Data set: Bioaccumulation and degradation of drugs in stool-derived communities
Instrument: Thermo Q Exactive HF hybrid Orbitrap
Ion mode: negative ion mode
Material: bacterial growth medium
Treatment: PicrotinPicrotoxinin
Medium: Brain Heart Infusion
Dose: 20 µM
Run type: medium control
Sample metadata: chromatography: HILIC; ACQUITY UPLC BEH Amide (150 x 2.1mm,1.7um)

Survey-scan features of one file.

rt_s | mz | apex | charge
147 | 301.141 | 6.3e5 | -
147 | 335.074 | 4.0e5 | -
147 | 397.020 | 4.0e5 | -
147 | 176.002 | 3.8e5 | -
147 | 201.051 | 3.6e5 | -
147 | 274.120 | 3.5e5 | -
147 | 351.060 | 3.3e5 | -
147 | 369.178 | 3.1e5 | -
147 | 193.073 | 3.1e5 | -
147 | 516.250 | 2.9e5 | -
147 | 273.088 | 2.9e5 | -
147 | 294.083 | 2.6e5 | -
147 | 287.968 | 2.5e5 | -
147 | 275.089 | 2.4e5 | -
147 | 237.099 | 2.3e5 | -
147 | 357.215 | 2.3e5 | -
147 | 157.025 | 2.1e5 | -
147 | 284.045 | 1.9e5 | -
147 | 74.024 | 1.9e5 | -
147 | 232.005 | 1.7e5 | -
147 | 283.945 | 1.7e5 | -
147 | 185.093 | 1.6e5 | -
147 | 419.207 | 1.6e5 | -
147 | 273.109 | 1.5e5 | -
147 | 469.230 | 1.5e5 | -
147 | 836.433 | 1.5e5 | -
147 | 391.138 | 1.4e5 | -
147 | 387.061 | 1.4e5 | -
147 | 373.173 | 1.4e5 | -
147 | 457.183 | 1.3e5 | -
147 | 287.125 | 9.3e5 | 1
147 | 302.136 | 6.7e5 | -
147 | 259.049 | 4.6e5 | -
147 | 191.019 | 3.8e5 | -
147 | 304.134 | 3.7e5 | -
147 | 257.114 | 3.7e5 | -
147 | 219.077 | 3.1e5 | -
147 | 274.093 | 2.5e5 | -
147 | 156.093 | 2.4e5 | -
147 | 158.045 | 2.4e5 | -
147 | 429.199 | 2.4e5 | -
147 | 78.985 | 2.3e5 | -
147 | 471.283 | 2.2e5 | -
147 | 442.268 | 2.1e5 | -
147 | 371.230 | 2.0e5 | -
147 | 334.978 | 1.9e5 | -
147 | 356.066 | 1.8e5 | -
147 | 338.111 | 1.4e5 | -
147 | 246.062 | 1.4e5 | -
147 | 301.177 | 1.3e5 | -
147 | 411.162 | 1.3e5 | -
147 | 245.114 | 1.2e5 | -
147 | 231.099 | 9.3e5 | 1
147 | 187.072 | 8.2e5 | -
147 | 445.183 | 8.0e5 | 1
147 | 756.395 | 7.7e5 | 1
147 | 367.105 | 3.8e5 | -
147 | 617.277 | 2.4e5 | -
147 | 243.062 | 2.3e5 | -
147 | 345.130 | 2.1e5 | -
147 | 367.136 | 1.9e5 | -
147 | 249.019 | 1.7e5 | -
147 | 267.010 | 1.6e5 | -
148 | 242.052 | 1.0e6 | 1
148 | 61.987 | 7.5e5 | -
148 | 366.180 | 6.0e5 | 1
148 | 510.267 | 5.8e5 | 1
148 | 272.162 | 4.5e5 | -
148 | 316.115 | 2.1e5 | -
148 | 444.197 | 1.5e5 | -
148 | 235.926 | 1.4e5 | -
148 | 188.941 | 1.3e5 | -
148 | 450.247 | 1.3e5 | -
148 | 233.930 | 1.2e5 | -
148 | 142.050 | 1.4e6 | 1
148 | 187.941 | 9.3e5 | -
148 | 68.995 | 8.1e5 | -
148 | 279.135 | 7.5e5 | 1
148 | 322.114 | 7.1e5 | -
148 | 232.931 | 4.3e5 | -
148 | 376.188 | 4.0e5 | -
148 | 363.178 | 3.2e5 | -
148 | 174.077 | 2.9e5 | -
148 | 229.937 | 2.7e5 | -
148 | 459.199 | 2.3e5 | -
148 | 218.067 | 2.1e5 | -
148 | 501.200 | 2.1e5 | -
148 | 217.036 | 2.1e5 | -
148 | 323.102 | 2.1e5 | -
148 | 258.110 | 1.5e5 | -
148 | 392.183 | 1.4e5 | -
148 | 217.083 | 1.4e5 | -
148 | 175.024 | 1.3e5 | -
149 | 365.120 | 1.1e6 | -
149 | 409.147 | 9.5e5 | -
149 | 305.081 | 9.5e5 | -
149 | 177.040 | 5.6e5 | -
149 | 245.097 | 5.2e5 | -
149 | 88.040 | 4.3e5 | -
149 | 201.957 | 4.3e5 | -
149 | 117.928 | 3.7e5 | -
149 | 236.093 | 3.3e5 | -
149 | 284.162 | 3.2e5 | -
149 | 119.012 | 3.2e5 | -
149 | 129.936 | 3.2e5 | -
149 | 144.077 | 3.1e5 | -
149 | 333.131 | 2.4e5 | -
149 | 147.029 | 2.4e5 | -
149 | 657.326 | 2.4e5 | 1
149 | 131.045 | 2.2e5 | -
149 | 314.136 | 2.1e5 | -
149 | 409.246 | 2.1e5 | -
149 | 470.262 | 1.8e5 | -
149 | 141.066 | 1.7e5 | -
149 | 105.018 | 1.6e5 | -
149 | 358.199 | 1.6e5 | -
149 | 447.225 | 1.5e5 | -
149 | 114.933 | 1.4e5 | -
149 | 221.093 | 1.4e6 | 1
149 | 393.188 | 1.2e6 | 1
149 | 401.157 | 5.5e5 | -
149 | 297.070 | 4.5e5 | -
149 | 444.247 | 2.4e5 | -
149 | 170.045 | 2.2e5 | -
149 | 224.067 | 2.0e5 | -
149 | 260.104 | 2.0e5 | -
149 | 275.059 | 1.4e5 | -
150 | 71.013 | 1.5e6 | -
150 | 187.022 | 5.8e5 | -
150 | 99.925 | 5.2e5 | -
150 | 149.045 | 4.5e5 | -
150 | 266.088 | 2.9e5 | -
150 | 396.033 | 2.7e5 | -
150 | 252.099 | 2.1e5 | -
150 | 174.926 | 2.1e5 | -
150 | 281.112 | 1.8e5 | -
150 | 261.979 | 1.8e5 | -
150 | 162.048 | 1.7e5 | -
150 | 95.013 | 1.5e5 | -
150 | 269.112 | 6.7e5 | 1
150 | 725.376 | 2.1e5 | 2
150 | 657.388 | 1.6e5 | -
151 | 792.862 | 1.1e6 | 1
151 | 267.060 | 9.0e5 | 1
151 | 690.880 | 5.9e5 | -
151 | 860.849 | 5.7e5 | 1
151 | 758.867 | 5.3e5 | -
151 | 335.048 | 4.3e5 | -
151 | 826.856 | 4.0e5 | -
151 | 337.100 | 2.9e5 | -
151 | 622.892 | 2.9e5 | -
151 | 452.017 | 2.9e5 | -
151 | 289.081 | 2.7e5 | -
151 | 523.253 | 2.4e5 | 1
151 | 894.842 | 2.3e5 | -
151 | 326.125 | 2.2e5 | -
151 | 112.648 | 1.5e5 | -
151 | 793.363 | 1.5e5 | 2
151 | 403.035 | 1.5e5 | -
151 | 289.042 | 1.2e5 | -
151 | 316.042 | 9.0e5 | -
151 | 384.029 | 3.9e5 | 1
151 | 102.956 | 3.2e5 | -
151 | 84.990 | 2.1e5 | -
151 | 691.382 | 1.4e5 | -
151 | 759.369 | 1.4e5 | -
151 | 62.240 | 1.3e5 | -
151 | 62.241 | 1.3e5 | -
151 | 212.115 | 1.3e5 | -
152 | 184.059 | 4.2e5 | -
152 | 367.110 | 2.6e5 | -
152 | 391.072 | 2.5e5 | -
152 | 228.049 | 2.0e5 | -
152 | 319.091 | 1.6e5 | -
152 | 215.997 | 1.6e5 | -
152 | 553.231 | 1.5e5 | -
153 | 160.061 | 1.3e6 | 1
153 | 132.923 | 1.1e6 | -
153 | 323.084 | 5.8e5 | -
153 | 299.123 | 5.2e5 | -
153 | 285.107 | 3.8e5 | -
153 | 495.190 | 2.4e5 | -
153 | 117.918 | 2.0e5 | -
153 | 353.094 | 1.7e5 | -
153 | 378.128 | 1.3e5 | -
153 | 146.921 | 1.2e5 | -
153 | 116.920 | 7.7e5 | 1
153 | 467.973 | 6.6e5 | -
153 | 101.933 | 6.2e5 | -
153 | 535.960 | 4.9e5 | -
153 | 145.923 | 4.2e5 | -
153 | 98.938 | 3.7e5 | -
153 | 603.948 | 3.5e5 | -
153 | 671.936 | 3.3e5 | -
153 | 113.925 | 2.9e5 | -
153 | 739.923 | 2.8e5 | -
153 | 156.077 | 1.9e5 | -
153 | 174.926 | 1.5e5 | -
153 | 360.128 | 1.4e5 | -
153 | 331.998 | 1.4e6 | 1
153 | 399.985 | 9.2e5 | -
153 | 473.208 | 7.7e5 | 1
153 | 475.181 | 4.2e5 | -
153 | 370.162 | 4.0e5 | -
153 | 129.936 | 3.2e5 | -
153 | 102.931 | 1.5e5 | -
153 | 489.236 | 1.5e5 | -
153 | 287.069 | 1.4e5 | -
153 | 521.187 | 1.3e5 | -
154 | 227.077 | 1.1e6 | -
154 | 223.083 | 4.2e5 | -
154 | 201.981 | 3.2e5 | -
154 | 314.172 | 2.2e5 | -
154 | 270.146 | 2.2e5 | -
154 | 618.998 | 1.6e5 | -
154 | 624.266 | 1.4e5 | -
154 | 299.099 | 1.5e6 | -
154 | 124.007 | 1.4e6 | -
154 | 381.188 | 9.4e5 | 1
154 | 347.047 | 8.6e5 | -
154 | 499.205 | 6.9e5 | -
154 | 358.199 | 5.4e5 | -
154 | 272.162 | 4.5e5 | -
154 | 415.035 | 3.8e5 | -
154 | 171.041 | 3.7e5 | -
154 | 338.133 | 3.2e5 | -
154 | 483.022 | 2.9e5 | -
154 | 369.214 | 2.7e5 | -
154 | 443.179 | 2.7e5 | -
154 | 512.273 | 2.6e5 | -
154 | 209.066 | 2.2e5 | -
154 | 372.214 | 1.8e5 | -
154 | 256.094 | 1.5e5 | -
154 | 287.034 | 1.3e5 | -
155 | 77.024 | 1.2e6 | -
155 | 411.199 | 1.1e6 | -
155 | 284.162 | 1.1e6 | 1
155 | 602.284 | 1.1e6 | 1
155 | 77.026 | 1.1e6 | -
155 | 338.110 | 1.1e6 | -
155 | 356.147 | 9.6e5 | -
155 | 129.032 | 9.0e5 | -
155 | 185.056 | 8.2e5 | -
155 | 170.045 | 7.7e5 | -
155 | 302.172 | 7.4e5 | -
155 | 173.056 | 6.8e5 | -
155 | 332.183 | 6.4e5 | -
155 | 329.109 | 5.5e5 | -
155 | 569.258 | 4.9e5 | -
155 | 316.188 | 4.9e5 | -
155 | 202.108 | 4.4e5 | -
155 | 305.018 | 4.0e5 | -
155 | 256.044 | 4.0e5 | -
155 | 242.078 | 4.0e5 | -
155 | 128.443 | 3.8e5 | -
155 | 114.055 | 3.8e5 | -
155 | 127.628 | 3.5e5 | -
155 | 143.118 | 2.8e5 | -
155 | 218.067 | 2.8e5 | -
155 | 245.134 | 2.8e5 | -
155 | 341.183 | 2.3e5 | -
155 | 102.019 | 2.0e5 | -
155 | 626.317 | 1.7e5 | -
155 | 385.210 | 1.6e6 | -
155 | 251.104 | 1.4e6 | -
155 | 188.056 | 1.3e6 | -
155 | 249.091 | 1.1e6 | -
155 | 144.030 | 1.1e6 | -
155 | 87.008 | 1.1e6 | -
155 | 132.029 | 1.0e6 | -
155 | 216.051 | 8.4e5 | -
155 | 193.071 | 8.3e5 | -
155 | 371.266 | 6.5e5 | -
155 | 217.030 | 6.4e5 | -
155 | 176.056 | 5.1e5 | -
155 | 117.928 | 4.3e5 | -
155 | 262.093 | 4.2e5 | -
155 | 61.987 | 4.0e5 | -
155 | 204.051 | 3.9e5 | -
155 | 327.131 | 3.6e5 | -
155 | 416.131 | 3.2e5 | -
155 | 264.110 | 3.1e5 | -
155 | 126.019 | 2.9e5 | -
155 | 167.020 | 2.7e5 | -
155 | 421.184 | 2.5e5 | -
155 | 72.992 | 2.0e5 | -
155 | 400.220 | 2.0e5 | -
155 | 498.072 | 1.7e5 | -
155 | 328.115 | 1.5e6 | -
155 | 129.019 | 1.4e6 | -
155 | 115.003 | 1.0e6 | -
155 | 293.115 | 1.0e6 | 1
155 | 131.034 | 9.7e5 | -
155 | 354.131 | 9.3e5 | -
155 | 280.989 | 4.4e5 | -
155 | 222.077 | 3.4e5 | -
155 | 246.062 | 2.9e5 | -
155 | 125.024 | 2.3e5 | -
155 | 415.220 | 2.2e5 | -
155 | 217.113 | 1.7e5 | -
155 | 247.093 | 1.6e5 | -
156 | 682.379 | 1.4e6 | 1
156 | 85.028 | 1.2e6 | -
156 | 344.183 | 1.2e6 | -
156 | 186.041 | 1.1e6 | -
156 | 440.252 | 1.1e6 | -
156 | 301.152 | 9.8e5 | -
156 | 112.011 | 8.2e5 | -
156 | 190.279 | 7.0e5 | -
156 | 191.764 | 6.7e5 | -
156 | 470.190 | 4.5e5 | -
156 | 271.990 | 4.2e5 | -
156 | 259.007 | 4.1e5 | -
156 | 218.013 | 3.0e5 | -
156 | 110.986 | 3.0e5 | -
156 | 95.013 | 2.4e5 | -
156 | 486.237 | 2.0e5 | -
156 | 666.348 | 1.3e6 | 1
156 | 177.040 | 1.2e6 | -
156 | 583.310 | 1.2e6 | -
156 | 205.065 | 8.7e5 | -
156 | 704.310 | 5.6e5 | -
156 | 774.333 | 4.5e5 | -
156 | 275.089 | 4.4e5 | -
156 | 343.199 | 2.9e5 | -
156 | 439.220 | 2.2e5 | -
157 | 342.167 | 1.5e6 | 1
157 | 640.332 | 9.3e5 | -
157 | 228.063 | 5.3e5 | -
157 | 353.157 | 5.2e5 | -
157 | 132.066 | 5.0e5 | -
157 | 292.130 | 4.5e5 | -
157 | 405.029 | 2.9e5 | -
157 | 327.118 | 2.5e5 | -
157 | 445.231 | 2.4e5 | -
157 | 188.093 | 1.1e6 | 1
157 | 447.192 | 9.7e5 | 1
157 | 435.200 | 4.4e5 | -
157 | 159.040 | 3.4e5 | -
157 | 241.081 | 3.1e5 | -
157 | 351.105 | 6.6e5 | -
157 | 576.235 | 6.5e5 | -
157 | 329.061 | 4.8e5 | -
157 | 261.073 | 4.6e5 | -
157 | 286.105 | 4.3e5 | -
157 | 407.167 | 4.0e5 | -
157 | 104.034 | 3.9e5 | -
157 | 129.102 | 3.4e5 | -
157 | 373.123 | 2.6e5 | -
157 | 233.078 | 2.0e5 | -
157 | 199.072 | 1.9e5 | -
157 | 473.153 | 1.8e5 | -
158 | 431.142 | 1.0e6 | -
158 | 475.205 | 6.6e5 | -
158 | 64.783 | 2.9e5 | -
158 | 433.194 | 2.7e5 | -
158 | 314.993 | 2.7e5 | -
158 | 185.006 | 2.7e5 | -
158 | 64.782 | 2.3e5 | -
158 | 153.066 | 1.9e5 | -
158 | 275.071 | 7.3e5 | -
158 | 331.113 | 5.3e5 | -
158 | 854.428 | 4.4e5 | 1
158 | 250.094 | 3.6e5 | -
158 | 406.183 | 2.8e5 | -
159 | 395.131 | 7.3e5 | -
159 | 435.246 | 4.8e5 | -
159 | 353.048 | 3.0e5 | -
159 | 187.072 | 2.9e5 | -
159 | 576.272 | 2.8e5 | -
159 | 277.123 | 2.2e5 | -
159 | 355.199 | 5.7e5 | -
159 | 242.126 | 3.7e5 | -
159 | 439.194 | 2.5e5 | -
159 | 365.157 | 1.3e5 | -
159 | 315.093 | 1.1e6 | -
159 | 436.157 | 8.4e5 | -
159 | 209.066 | 7.7e5 | -
159 | 163.024 | 3.8e5 | -
159 | 389.131 | 3.0e5 | -
159 | 372.140 | 2.2e5 | -
159 | 468.220 | 2.1e5 | -
160 | 87.008 | 1.4e6 | -
160 | 412.220 | 1.3e6 | 1
160 | 348.123 | 1.3e6 | 1
160 | 156.066 | 1.2e6 | -
160 | 278.981 | 1.1e6 | -
160 | 229.046 | 1.0e6 | -
160 | 438.210 | 1.0e6 | -
160 | 281.114 | 9.8e5 | -
160 | 354.141 | 9.3e5 | -
160 | 332.183 | 8.2e5 | -
160 | 424.032 | 8.2e5 | -
160 | 130.061 | 8.0e5 | -
160 | 265.094 | 7.7e5 | -
160 | 383.168 | 7.3e5 | -
160 | 187.941 | 7.2e5 | -
160 | 387.061 | 7.2e5 | -
160 | 191.036 | 5.5e5 | -
160 | 131.034 | 5.4e5 | -
